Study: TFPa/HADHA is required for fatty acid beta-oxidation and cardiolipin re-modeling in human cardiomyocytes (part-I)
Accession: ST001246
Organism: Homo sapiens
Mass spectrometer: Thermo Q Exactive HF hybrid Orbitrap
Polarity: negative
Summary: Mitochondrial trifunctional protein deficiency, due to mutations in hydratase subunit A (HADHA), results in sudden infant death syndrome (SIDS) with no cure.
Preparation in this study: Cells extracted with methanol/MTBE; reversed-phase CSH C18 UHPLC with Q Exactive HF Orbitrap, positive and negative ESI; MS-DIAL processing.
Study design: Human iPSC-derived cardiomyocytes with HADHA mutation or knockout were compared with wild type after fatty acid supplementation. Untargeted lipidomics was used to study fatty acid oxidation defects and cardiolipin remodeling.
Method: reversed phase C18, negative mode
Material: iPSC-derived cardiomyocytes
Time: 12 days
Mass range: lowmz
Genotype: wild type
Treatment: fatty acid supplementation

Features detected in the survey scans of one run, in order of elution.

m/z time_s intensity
780.5931 386 1.2e6
728.5612 389 5.3e6
796.5873 390 1.7e6
871.6924 393 8.7e6
857.6767 393 4.1e6
845.6766 395 3.1e6
831.6613 395 1.4e6
100.9324 398 4.6e6
529.4628 398 3.6e7
100.9324 400 5.1e6
127.0001 400 1.3e6
100.9324 401 5.5e6
627.5212 403 2.0e6
127.0001 404 1.4e6
115.9195 405 1.6e6
146.9649 405 1.4e6
158.9745 405 9.8e6
100.9324 405 6.6e6
703.5528 406 6.1e6
653.5371 406 5.3e6
689.5371 406 3.8e6
639.5214 406 2.2e6
679.5082 406 1.2e6
780.5930 408 1.6e6
100.9323 410 5.2e6
655.5642 410 1.1e6
100.9324 417 5.4e6
116.9273 419 1.1e6
115.9195 425 1.5e6
116.9273 425 1.2e6
100.9324 425 5.9e6
115.9195 429 1.4e6
100.9324 431 4.5e6
873.7083 434 3.1e6
859.6926 434 1.7e6
100.9324 435 3.8e6
115.9195 436 1.1e6
158.9745 439 1.1e7
116.9273 439 1.1e6
100.9324 440 6.9e6
115.9195 440 1.7e6
655.5527 441 2.4e7
641.5371 441 1.1e7
631.5081 441 3.6e6
505.3755 441 2.5e6
491.3598 441 2.2e6
463.3284 441 1.3e6
449.3127 441 1.1e6
127.0001 441 2.0e6
158.9745 444 1.1e7
115.9195 446 1.6e6
706.6366 449 7.1e6
682.5923 449 5.5e6
692.6208 449 4.8e6
709.6112 449 4.4e6
684.5915 449 2.2e6
806.5985 449 2.2e6
127.0001 449 2.1e6
683.5955 450 3.5e6
680.6207 450 2.3e6
656.5773 450 1.7e6
666.6052 450 1.6e6
100.9324 453 5.3e6
158.9745 457 1.1e7
100.9324 457 6.3e6
158.9745 461 9.1e6
115.9195 462 1.6e6
115.9195 465 1.5e6
116.9273 465 1.1e6
127.0003 467 1.7e6
100.9323 468 5.6e6
115.9195 468 1.4e6
100.9324 469 4.8e6
100.9324 473 6.1e6
367.2441 474 1.7e6
100.9324 476 7.8e6
158.9745 477 1.0e7
115.9195 477 1.9e6
101.9325 477 1.1e6
669.5685 478 4.4e7
283.2642 478 8.0e6
660.5430 478 6.7e6
100.9323 478 6.4e6
661.5373 478 5.2e6
505.3755 478 4.8e6
463.3284 478 2.3e6
358.1513 478 1.2e6
672.5777 478 1.1e6
146.9649 479 2.0e6
683.5838 480 1.2e8
659.5397 480 1.5e7
671.5750 480 4.9e6
662.5403 480 2.3e6
686.5580 480 1.5e6
170.8958 480 1.3e6
127.0001 480 2.9e6
100.9324 482 6.2e6
159.9746 482 1.3e6
127.0001 482 2.5e6
367.2441 484 1.9e6
100.9324 486 5.8e6
708.6522 488 2.7e6
694.6363 488 2.2e6
684.6114 488 1.9e6
711.6269 488 1.4e6
723.4800 492 8.9e6
505.3754 492 5.3e6
491.3596 492 4.5e6
463.3284 492 2.7e6
449.3126 492 2.1e6
358.1513 492 1.5e6
344.1355 492 1.3e6
433.3355 492 1.1e6
100.9323 495 3.2e6
134.8935 497 1.5e6
100.9324 499 5.0e6
134.8935 499 1.2e6
158.9745 501 1.0e7
115.9195 502 1.7e6
100.9324 504 6.5e6
146.9649 504 1.2e6
100.9324 508 7.0e6
115.9195 508 1.7e6
116.9273 508 1.2e6
100.9323 510 6.1e6
115.9195 511 1.6e6
724.4878 513 1.3e6
711.6155 515 1.3e6
134.8935 516 1.3e6
116.9273 518 1.1e6
158.9745 519 9.8e6
100.9324 519 6.5e6
115.9195 519 1.5e6
116.9273 521 1.0e6
100.9324 524 6.3e6
115.9195 524 1.6e6
100.9324 526 6.5e6
116.9273 526 1.2e6
100.9324 528 7.0e6
115.9195 528 1.8e6
863.6940 528 1.7e6
115.9195 531 1.9e6
116.9273 532 1.1e6
100.9324 536 6.5e6
115.9195 537 1.6e6
158.9745 540 1.1e7
112.9844 540 1.1e6
116.9273 542 1.1e6
100.9324 543 6.8e6
115.9195 544 1.7e6
100.9324 546 6.6e6
115.9195 549 1.7e6
116.9273 549 1.2e6
112.9844 553 1.1e6
112.9844 557 1.2e6
100.9324 558 7.0e6
146.9649 559 1.3e6
115.9195 559 1.9e6
116.9273 559 1.1e6
100.9324 563 7.1e6
100.9324 567 6.6e6
112.9844 568 1.1e6
116.9273 570 1.1e6
115.9195 572 1.7e6
112.9844 572 1.2e6
100.9324 572 6.5e6
115.9195 573 1.7e6
116.9273 575 1.1e6
158.9745 577 1.3e7
100.9324 577 7.1e6
115.9195 577 1.8e6
112.9844 577 1.2e6
146.9649 577 1.3e6
115.9195 580 1.6e6
100.9324 581 7.6e6
158.9745 582 1.2e7
101.9325 582 1.1e6
115.9195 582 2.0e6
116.9273 584 1.2e6
112.9844 585 1.2e6
100.9324 588 7.3e6
101.9325 588 1.1e6
158.9745 590 1.2e7
159.9747 590 1.4e6
158.9745 592 1.1e7
112.9844 595 1.2e6
158.9745 595 1.3e7
100.9323 595 7.6e6
159.9746 595 1.5e6
116.9273 595 1.1e6
101.9325 595 1.0e6
100.9323 597 8.1e6
115.9195 597 2.1e6
112.9844 599 1.2e6
158.9745 601 1.2e7
100.9323 601 7.3e6
100.9324 604 8.3e6
158.9745 604 1.2e7
112.9844 604 1.3e6
116.9273 604 1.2e6
100.9323 605 7.6e6
101.9325 609 1.1e6
158.9745 609 1.4e7
100.9324 609 8.1e6
115.9195 609 2.0e6
217.0025 609 1.3e6
116.9273 609 1.1e6
112.9844 613 1.3e6
100.9324 616 7.9e6
159.9746 617 1.4e6
101.9325 617 1.1e6
115.9195 618 1.9e6
112.9844 621 1.3e6
112.9844 623 1.3e6
100.9324 626 8.2e6
115.9195 626 2.1e6
101.9325 627 1.1e6
158.9745 628 1.3e7
116.9273 628 1.1e6
101.9325 629 1.1e6
100.9324 636 9.2e6
367.2441 636 3.4e6
101.9325 636 1.3e6
116.9273 636 1.2e6
100.9324 638 8.4e6
243.9530 640 1.1e6
101.9325 640 1.1e6
505.3755 641 5.6e6
146.9649 641 3.2e6
112.9844 641 1.4e6
463.3284 643 3.0e6
112.9844 643 1.5e6
100.9323 645 6.6e6
112.9844 648 1.4e6
100.9324 649 8.2e6
101.9325 650 1.2e6
158.9745 652 1.3e7
100.9324 652 8.5e6
115.9195 652 2.2e6
112.9844 652 1.4e6
116.9273 655 1.1e6
158.9745 656 1.4e7
100.9324 656 8.7e6
115.9195 656 2.3e6
101.9325 656 1.3e6
112.9844 659 1.3e6
116.9273 660 1.2e6
100.9324 661 9.1e6
112.9844 664 1.4e6
506.3778 664 1.8e6
449.3127 664 1.4e6
116.9273 668 1.1e6
100.9324 669 9.7e6
159.9746 669 1.7e6
101.9325 669 1.3e6
101.9325 672 1.2e6
112.9844 673 1.5e6
100.9324 675 9.8e6
491.3598 675 2.9e6
159.9746 675 1.6e6
101.9325 676 1.3e6
116.9273 676 1.2e6
101.9325 679 1.2e6
100.9324 683 1.0e7
112.9844 685 1.4e6
112.9845 687 1.3e6
159.9746 688 1.6e6
100.9324 689 9.9e6
115.9195 689 2.4e6
101.9325 689 1.3e6
158.9745 690 1.4e7
116.9273 690 1.2e6
391.2887 694 3.5e7
377.2729 694 1.8e7
230.0487 694 3.5e6
463.3284 694 3.0e6
112.9844 694 2.2e6
358.1513 694 1.4e6
127.0001 694 7.1e6
244.0645 694 5.8e6
184.0428 694 2.8e6
112.9844 698 1.9e6
100.9323 699 8.1e6
115.9195 700 2.8e6
159.9746 700 1.8e6
116.9273 702 1.2e6
112.9844 703 1.3e6
100.9324 706 1.2e7
367.2441 706 3.4e6
491.3598 706 2.8e6
159.9746 706 1.9e6
116.9273 706 1.2e6
116.9273 708 1.2e6
158.9745 710 1.7e7
100.9324 711 1.1e7
116.9273 711 1.3e6
100.9324 713 1.1e7
101.9325 713 1.5e6
100.9324 715 1.2e7
116.9273 716 1.3e6
369.2409 718 1.1e6
101.9325 725 2.2e6
116.9273 725 1.6e6
100.9324 727 1.6e7
127.0001 727 2.2e6
116.9273 729 1.7e6
101.9325 730 2.1e6
127.0001 733 1.8e6
100.9324 733 1.7e7
146.9649 733 2.0e6
159.9746 734 2.9e6
116.9275 735 1.6e6
101.9325 735 2.4e6
101.9325 738 2.3e6
1025.9649 740 5.9e6
146.9649 741 2.7e6
101.9325 741 2.2e6
127.0001 741 1.4e6
100.9324 741 1.8e7
101.9325 742 2.3e6
101.9325 745 2.3e6
158.9745 746 2.9e7
159.9746 746 3.5e6
139.0060 746 2.4e6
100.9324 747 2.0e7
115.9195 747 4.9e6
127.0001 750 1.3e6
101.9325 751 3.1e6
100.9324 753 4.0e7
101.9325 753 5.1e6
158.9382 753 1.5e6
116.9196 754 1.2e6
101.9325 755 6.1e6
100.9324 756 4.5e7
159.9746 756 7.2e6
116.9273 756 4.0e6
159.9779 756 1.9e6
102.9307 756 1.8e6
116.9196 756 1.5e6
288.0307 758 1.1e7
283.2643 758 9.3e6
433.3356 758 8.5e6
255.2329 758 7.3e6
287.9944 758 7.0e6
200.8583 758 3.5e6
419.3201 758 2.3e6
134.8935 758 2.2e6
158.9745 759 6.4e7
100.9323 759 4.8e7
115.9195 759 1.1e7
159.9746 759 7.2e6
101.9325 759 6.5e6
116.9273 759 4.7e6
156.9801 759 3.2e6
258.9007 759 3.2e6
243.9529 759 2.5e6
160.9729 759 1.9e6
293.1760 759 1.5e6
286.1117 759 1.1e6
340.9401 760 1.5e6
216.9336 760 1.1e6
134.0461 760 1.2e6
244.0645 761 3.3e6
184.0428 761 1.7e6
230.0488 762 1.4e6
112.9844 762 4.7e6
276.9917 762 4.4e6
344.9792 762 2.6e6
262.9762 762 2.3e6
194.9880 762 1.4e6
330.9637 762 1.2e6
141.0158 763 6.1e7
127.0001 763 2.0e7
291.0075 763 3.8e6
358.9950 763 3.2e6
223.0197 763 2.9e6
209.0039 763 2.4e6
305.0231 763 2.0e6
373.0106 763 2.0e6
426.9824 763 1.7e6
440.9981 763 1.3e6
217.0026 763 1.1e6
112.9844 763 2.8e6
234.9755 763 2.2e6
156.9801 763 2.0e6
114.9351 764 2.4e6
116.9332 765 1.2e6
116.9273 767 4.0e6
116.9273 771 4.5e6
115.9195 773 1.3e6
116.9273 776 4.1e6
100.9324 776 4.0e6
146.9649 776 2.0e6
